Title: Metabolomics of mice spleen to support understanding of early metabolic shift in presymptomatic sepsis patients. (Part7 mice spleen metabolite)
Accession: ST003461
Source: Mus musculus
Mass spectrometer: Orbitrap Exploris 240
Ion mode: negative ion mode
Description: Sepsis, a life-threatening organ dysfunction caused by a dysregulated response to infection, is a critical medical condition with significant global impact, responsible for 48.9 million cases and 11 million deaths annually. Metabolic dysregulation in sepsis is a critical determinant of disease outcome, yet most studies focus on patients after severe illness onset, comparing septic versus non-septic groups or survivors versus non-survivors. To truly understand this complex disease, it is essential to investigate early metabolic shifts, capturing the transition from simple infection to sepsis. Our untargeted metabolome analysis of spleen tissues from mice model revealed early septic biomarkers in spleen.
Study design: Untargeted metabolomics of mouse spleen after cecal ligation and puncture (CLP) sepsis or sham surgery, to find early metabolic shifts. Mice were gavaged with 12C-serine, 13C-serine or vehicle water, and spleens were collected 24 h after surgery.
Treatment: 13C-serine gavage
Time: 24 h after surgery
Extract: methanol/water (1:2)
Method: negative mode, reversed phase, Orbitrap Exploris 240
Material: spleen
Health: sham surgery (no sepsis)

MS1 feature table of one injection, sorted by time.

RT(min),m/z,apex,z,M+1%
1.51,173.926,6.5e4,-,-
1.51,511.793,5.8e4,-,-
1.51,213.873,5.7e4,-,-
1.51,141.913,5.5e4,-,-
1.51,123.878,4.9e4,-,-
1.53,445.054,2.9e5,-,-
1.54,533.106,3.5e5,-,-
1.54,222.098,3.4e5,-,-
1.54,232.931,2.8e5,-,-
1.54,192.034,2.4e5,-,-
1.54,229.937,1.4e5,-,-
1.54,253.050,7.1e4,-,-
1.54,141.936,6.5e4,-,-
1.54,189.940,5.6e4,-,-
1.55,128.035,4.3e5,-,-
1.55,260.089,4.1e5,-,-
1.55,246.110,4.1e5,-,-
1.55,145.062,3.8e5,-,-
1.55,365.066,2.8e5,-,-
1.55,175.025,1.9e5,-,-
1.55,317.008,1.8e5,-,-
1.55,205.035,1.5e5,-,-
1.55,157.931,1.3e5,-,-
1.55,87.009,1.2e5,-,-
1.55,146.046,1.2e5,-,-
1.55,143.952,1.1e5,-,-
1.55,242.151,1.1e5,-,-
1.55,185.947,1.0e5,-,-
1.55,102.934,8.0e4,-,-
1.55,118.993,7.7e4,-,-
1.55,322.115,7.3e4,-,-
1.55,132.030,7.0e4,-,-
1.55,186.934,6.6e4,-,-
1.55,201.071,6.5e4,-,-
1.55,147.030,5.4e4,-,-
1.55,271.002,5.0e4,-,-
1.56,71.014,3.9e5,-,-
1.56,85.030,2.9e5,-,-
1.56,445.158,2.6e5,-,-
1.56,236.005,2.1e5,-,-
1.56,229.048,1.7e5,-,-
1.56,219.015,1.6e5,-,-
1.56,331.948,1.6e5,-,-
1.56,355.009,1.6e5,-,-
1.56,383.047,1.5e5,-,-
1.56,162.982,1.4e5,-,-
1.56,237.025,1.2e5,-,-
1.56,83.014,9.3e4,-,-
1.56,145.014,6.5e4,-,-
1.56,101.024,6.3e4,-,-
1.57,435.958,1.5e5,-,-
1.57,353.056,1.3e5,-,-
1.57,272.934,8.1e4,-,-
1.58,289.937,1.7e5,-,-
1.58,325.914,1.3e5,-,-
1.58,471.935,1.1e5,-,-
1.58,335.942,1.0e5,-,-
1.58,306.989,6.9e4,-,-
1.58,453.925,6.8e4,-,-
1.58,106.981,5.7e4,-,-
1.59,315.885,4.0e5,1,10
1.59,279.908,1.5e5,-,-
1.59,115.004,1.3e5,-,-
1.60,339.838,7.0e4,-,-
1.62,329.008,9.1e4,-,-
1.62,221.060,6.2e4,-,-
1.62,328.000,5.4e4,-,-
1.65,132.868,3.5e5,-,-
1.65,134.865,2.9e5,-,-
1.66,533.222,1.5e5,1,27
1.66,257.914,7.3e4,-,-
1.69,255.822,8.9e4,-,-
1.70,129.936,3.7e5,-,-
1.70,116.929,2.7e5,-,-
1.70,163.847,1.8e5,-,-
1.70,161.850,1.8e5,-,-
1.70,173.926,1.7e5,-,-
1.70,144.923,1.6e5,-,-
1.70,197.808,1.3e5,-,-
1.70,119.908,1.2e5,-,-
1.70,195.811,9.1e4,-,-
1.70,85.947,8.8e4,-,-
1.70,257.819,8.3e4,-,-
1.70,123.878,7.5e4,-,-
1.70,148.879,7.3e4,-,-
1.70,101.934,6.9e4,-,-
1.70,283.856,6.5e4,-,-
1.70,115.921,6.3e4,-,-
1.70,265.890,6.3e4,-,-
1.70,99.926,5.9e4,-,-
1.71,270.911,1.3e5,-,-
1.71,146.046,1.0e5,-,-
1.71,280.940,9.0e4,-,-
1.71,272.908,7.2e4,-,-
1.74,205.840,4.5e5,1,2
1.74,219.845,1.9e5,-,-
1.74,123.902,1.5e5,-,-
1.74,187.874,1.4e5,-,-
1.74,221.842,1.4e5,-,-
1.74,153.913,1.3e5,-,-
1.74,170.833,7.2e4,-,-
1.74,275.919,6.6e4,-,-
1.74,199.805,6.4e4,-,-
1.74,143.884,6.2e4,-,-
1.74,169.907,5.3e4,-,-
1.74,252.916,5.3e4,-,-
1.74,141.912,5.0e4,-,-
1.74,220.909,4.9e4,-,-
1.75,197.902,4.5e5,-,-
1.75,201.136,4.3e5,-,-
1.75,209.834,1.7e5,-,-
1.75,219.863,1.7e5,-,-
1.75,199.899,1.6e5,-,-
1.75,129.867,1.2e5,-,-
1.75,238.875,1.1e5,-,-
1.75,189.871,1.0e5,-,-
1.75,133.907,9.5e4,-,-
1.75,213.873,9.2e4,-,-
1.75,293.885,8.2e4,-,-
1.75,248.904,7.5e4,-,-
1.75,91.912,6.5e4,-,-
1.75,165.844,6.4e4,-,-
1.75,228.846,6.1e4,-,-
1.76,229.874,2.1e5,-,-
1.76,163.941,1.8e5,-,-
1.76,180.973,1.3e5,-,-
1.76,154.947,7.2e4,-,-
1.76,251.913,5.3e4,-,-
1.76,261.942,5.3e4,-,-
1.77,155.874,2.5e5,-,-
1.77,157.872,1.8e5,-,-
1.77,185.093,1.3e5,-,-
1.77,223.902,1.1e5,-,-
1.77,511.793,1.0e5,1,28
1.77,231.871,7.5e4,-,-
1.77,102.934,7.4e4,-,-
1.77,344.866,7.2e4,-,-
1.77,303.913,7.0e4,-,-
1.77,334.838,5.0e4,-,-
1.79,136.863,1.7e5,-,-
1.79,239.903,1.6e5,-,-
1.79,375.037,1.6e5,-,-
1.79,136.910,1.4e5,-,-
1.79,199.038,1.3e5,-,-
1.79,179.936,1.2e5,-,-
1.79,307.856,1.1e5,-,-
1.79,134.988,1.1e5,-,-
1.79,365.008,1.0e5,-,-
1.79,354.980,8.1e4,-,-
1.79,465.787,7.7e4,1,35
1.79,330.040,5.3e4,-,-
1.80,172.868,1.1e5,-,-
1.80,458.135,5.6e4,-,-
1.81,101.941,1.2e5,-,-
1.81,128.878,1.1e5,-,-
1.81,748.398,8.6e4,-,-
1.82,251.115,1.6e5,-,-
1.82,173.009,1.3e5,-,-
1.82,307.000,1.1e5,-,-
1.82,228.993,1.0e5,-,-
1.82,198.994,6.2e4,-,-
1.83,270.010,4.3e5,1,9
1.83,400.055,3.8e5,1,16
1.83,419.933,3.8e5,1,19
1.83,322.039,3.4e5,-,-
1.83,446.061,3.4e5,1,17
1.83,251.973,3.3e5,-,-
1.83,330.072,3.0e5,1,13
1.83,349.120,2.0e5,-,-
1.83,286.062,1.4e5,-,-
1.83,241.945,1.4e5,-,-
1.83,407.016,1.3e5,1,17
1.83,517.135,1.3e5,-,-
1.83,653.940,1.2e5,1,35
1.83,278.049,1.1e5,-,-
1.83,253.971,1.1e5,-,-
1.83,324.036,1.0e5,-,-
1.83,373.927,9.9e4,1,19
1.83,242.015,9.8e4,-,-
1.83,103.920,9.4e4,-,-
1.83,232.041,9.3e4,-,-
1.83,208.972,9.3e4,-,-
1.83,252.962,9.1e4,-,-
1.83,491.007,8.6e4,-,-
1.83,243.941,8.1e4,-,-
1.83,89.941,7.9e4,-,-
1.83,349.058,7.8e4,-,-
1.83,258.999,7.8e4,-,-
1.83,205.968,7.7e4,-,-
1.83,345.045,7.7e4,-,-
1.83,87.925,7.2e4,-,-
1.83,376.078,7.0e4,-,-
1.83,303.005,6.9e4,-,-
1.83,407.932,6.5e4,-,-
1.83,319.961,6.5e4,-,-
1.83,218.013,6.4e4,1,20
1.83,303.114,6.0e4,-,-
1.83,335.076,5.8e4,-,-
1.83,234.007,5.7e4,-,-
1.83,389.005,5.5e4,-,-
